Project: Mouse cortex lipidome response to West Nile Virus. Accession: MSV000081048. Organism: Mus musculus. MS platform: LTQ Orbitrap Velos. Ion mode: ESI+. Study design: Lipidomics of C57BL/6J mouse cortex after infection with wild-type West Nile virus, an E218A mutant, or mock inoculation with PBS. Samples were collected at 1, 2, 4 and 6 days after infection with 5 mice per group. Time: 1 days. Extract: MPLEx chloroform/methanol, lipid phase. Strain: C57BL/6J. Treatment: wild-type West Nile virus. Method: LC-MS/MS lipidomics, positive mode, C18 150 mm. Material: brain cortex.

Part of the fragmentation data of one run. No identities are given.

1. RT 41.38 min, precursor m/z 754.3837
655.6417 10000
656.6439 4008
613.4980 3913
735.8015 2153
694.5449 1995
691.7354 1977
695.5458 1554
393.4051 1282
611.1722 1230
612.5573 1150
364.1833 1031
736.5647 1018
183.9934 943
283.1351 912

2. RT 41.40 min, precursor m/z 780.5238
639.5773 10000
762.6201 7388
183.9662 4143
719.4968 2756
737.5951 2267
720.4390 1099
682.6998 717
721.5941 618
724.5430 616
748.3102 598
704.8217 590
640.4442 549
450.3333 531
712.4717 493

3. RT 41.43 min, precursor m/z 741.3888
681.5813 10000
678.5272 5078
723.6356 4158
722.6027 3145
643.8144 2622
485.2890 1827
677.7777 1818
682.6328 1710
437.2859 1462
642.7105 1233
599.5867 1230
680.6903 1202
523.3788 1110
659.5017 982

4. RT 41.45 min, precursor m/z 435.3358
322.8781 10000
320.9074 3943
324.8932 3469
417.3731 1812
277.1036 1810
291.1229 1517
276.0745 1289
323.9124 1222
210.9787 1129
290.0955 994
321.9353 890
127.1706 828
142.1808 754
418.4412 724

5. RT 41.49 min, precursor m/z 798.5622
780.5585 10000
183.9720 1934
739.5304 844
496.3494 765
185.0618 495
781.4539 367
505.5387 362
657.5359 275
755.5885 192
498.3534 137
765.0132 135
642.6150 129
674.5262 127
675.5479 116

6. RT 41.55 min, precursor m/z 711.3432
694.3932 10000
693.7523 1666
612.5946 1139
674.4371 546
590.7756 517
625.9688 516
647.7920 516
613.5662 396
337.3672 368
692.6050 259
505.2606 239
578.1829 222
509.0142 216
507.5293 202

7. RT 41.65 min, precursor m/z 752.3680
653.6405 10000
733.7772 2480
734.5732 2032
184.0359 1409
667.4071 1400
610.7768 1298
611.5809 1295
691.4846 1252
631.6805 1243
692.4347 1220
689.5834 1205
485.1721 1183
654.5959 1157
609.3633 902

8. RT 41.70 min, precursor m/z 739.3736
721.6267 10000
693.9275 7924
375.2085 7562
679.3359 4194
618.9254 3340
491.3705 3280
655.0730 3252
565.6761 2814
680.5925 2731
521.4698 2722
415.0939 2700
598.5911 2646
629.0656 2592
426.2654 2523

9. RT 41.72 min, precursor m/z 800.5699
782.5171 10000
184.0310 1200
757.4268 900
741.5154 739
659.6040 584
791.0853 353
497.3755 227
783.5247 207
764.5745 147
642.2151 113
615.6530 110
227.1419 105

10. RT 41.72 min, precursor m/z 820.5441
637.4796 10000
761.4719 2627
146.9816 1149
325.2134 616
407.2762 578
184.0730 508
505.2310 277
441.2369 164
370.1726 158
313.2736 151
619.4695 135
602.3567 122
384.1881 121
335.2542 116

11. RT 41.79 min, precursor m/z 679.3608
340.0039 10000
621.3449 4885
341.0072 3035
304.3091 817
276.0425 541
97.1008 511
109.1000 469
232.9387 431
139.8275 416
285.0208 412
183.8992 406
188.1480 394
230.9431 393

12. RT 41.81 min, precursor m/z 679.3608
340.0300 10000
661.0092 7897
322.3891 7081
661.8291 5177
567.0422 4956
539.2502 4812
341.1111 4465
303.3484 3557
546.3741 3460
595.2357 3350
633.5213 3187
623.2580 3168
537.6353 3124
609.3101 3107

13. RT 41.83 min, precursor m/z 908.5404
724.5635 10000
824.6042 3384
649.5043 2661
723.5096 797
891.4517 696
823.9229 441
866.8339 421
822.5406 329
811.6407 260
385.3020 260
667.6367 232
747.6740 217
851.8981 210
851.0477 190

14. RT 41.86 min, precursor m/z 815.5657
184.0728 10000
465.2354 7987
509.2021 4456
487.2189 3380
505.2239 2635
198.9740 2223
776.1283 1598
473.4910 1564
164.0093 1535
432.1107 1474
135.9524 1415
811.5071 1353
527.4861 1343
341.2909 1324

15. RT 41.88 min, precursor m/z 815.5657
815.5735 10000
797.5875 5254
465.2644 2903
691.6517 2764
692.5973 1932
717.4088 1821
675.3707 1422
772.5643 1299
437.3113 1277
674.7019 1121
505.5375 1053
673.8036 1033
728.4070 1024
798.8284 981

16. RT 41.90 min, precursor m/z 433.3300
289.0852 10000
275.0625 9985
141.0581 4844
127.0759 3745
320.9592 3589
322.9402 2852
85.0671 1670
148.9770 1431
293.1562 1088
307.2327 1088
208.9565 353
415.6882 341
210.9453 305
318.9449 257

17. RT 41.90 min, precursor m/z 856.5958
769.4708 10000
184.0729 2893
207.9974 2639
671.4965 2003
465.2349 1881
463.2194 776
624.5178 679
311.7755 641
400.2234 632
744.8968 591
356.3624 574
612.4554 537
285.2551 532
107.0847 508

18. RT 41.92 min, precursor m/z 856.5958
769.5427 10000
671.5804 6958
838.6239 1554
758.6434 1282
770.4633 759
715.5254 690
572.2711 516
800.7722 439
824.6223 436
488.2934 373
796.5760 365
588.4974 343
812.6621 328
795.5587 321

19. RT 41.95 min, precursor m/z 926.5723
839.4573 10000
509.2043 2389
286.9899 1823
511.2149 1721
666.5131 1636
283.0195 1175
840.4598 644
142.9467 541
841.4979 469
732.6866 338
339.2125 337
124.9366 336
838.4446 327
516.4202 314

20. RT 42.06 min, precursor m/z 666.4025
621.3094 10000
509.1848 3896
565.2469 1273
335.1761 888
279.1141 867
271.2053 748
453.1220 734
227.2000 669
433.1530 555
223.0511 472
215.1425 307
281.2838 200

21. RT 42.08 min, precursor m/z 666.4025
621.2978 10000
309.2614 1515
565.2893 247
311.3059 228
281.3383 196
657.3247 146
648.1801 118
484.8523 115
649.0336 111
342.2894 109
582.0067 108

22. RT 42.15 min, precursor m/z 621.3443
415.1579 10000
565.2704 3096
337.1278 1595
224.9846 1548
239.0062 1296
228.9972 889
509.1574 626
161.0242 439
281.1300 418
351.2588 391
295.0994 352
335.1063 304
172.9922 280
285.0721 273

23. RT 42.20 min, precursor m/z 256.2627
238.1732 10000
200.0604 2671
239.2282 2313
182.0857 1334
228.2238 998
155.8510 941
184.2288 917
173.1807 880
196.9286 838
102.0676 518
214.1722 461
202.2560 452
172.1879 437
100.1200 397

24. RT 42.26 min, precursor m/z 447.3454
307.1360 10000
289.0049 5234
141.1453 4146
85.1085 1207
166.9819 882
99.1345 673
149.0644 474
429.2755 417
430.4701 386
305.2885 158
364.3883 156
239.2531 112

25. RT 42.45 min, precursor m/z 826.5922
808.5643 10000
767.4838 1478
184.0294 1045
641.6572 1016
685.7101 421
728.5808 406
783.6158 345
739.6305 254
809.6417 249
667.4752 208
741.6418 205
544.4005 161
186.1357 151
642.5101 145

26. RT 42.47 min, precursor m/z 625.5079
314.2982 10000
341.2349 8565
313.2041 4364
315.1822 3924
267.2431 2894
369.2842 2860
368.3440 2715
169.1181 2342
197.0821 1757
312.2204 1736
285.2289 1667
213.1468 1612
200.1294 1606
607.5569 1595

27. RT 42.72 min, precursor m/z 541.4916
524.5832 10000
523.6428 5752
496.4268 4458
438.2818 2260
201.0116 1622
505.5555 1580
483.3776 1151
451.2171 1107
478.4725 951
509.3104 928
465.5100 862
525.6240 776
527.1185 643
456.5130 637

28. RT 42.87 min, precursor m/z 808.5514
623.4817 10000
667.5343 3928
183.9767 2441
790.6224 770
710.5289 632
666.7153 566
649.5906 463
385.2715 365
665.7975 310
339.2552 221
765.8320 208
749.5909 161
624.3805 148
293.2263 141

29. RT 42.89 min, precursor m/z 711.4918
530.4664 10000
531.5775 9651
263.3318 7787
264.2377 6894
529.5326 5301
613.5188 4453
475.3147 3986
548.7548 3946
682.4761 3560
693.3221 3133
692.6349 2913
456.5107 2715
563.4332 2314
651.3832 2294

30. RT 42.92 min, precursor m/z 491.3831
473.3485 10000
408.2846 4525
350.3379 2914
208.0705 2049
285.7699 2021
165.8673 1982
128.9776 1913
251.7830 1900
354.0836 1823
362.4449 1819
193.9778 1756
368.4433 1680
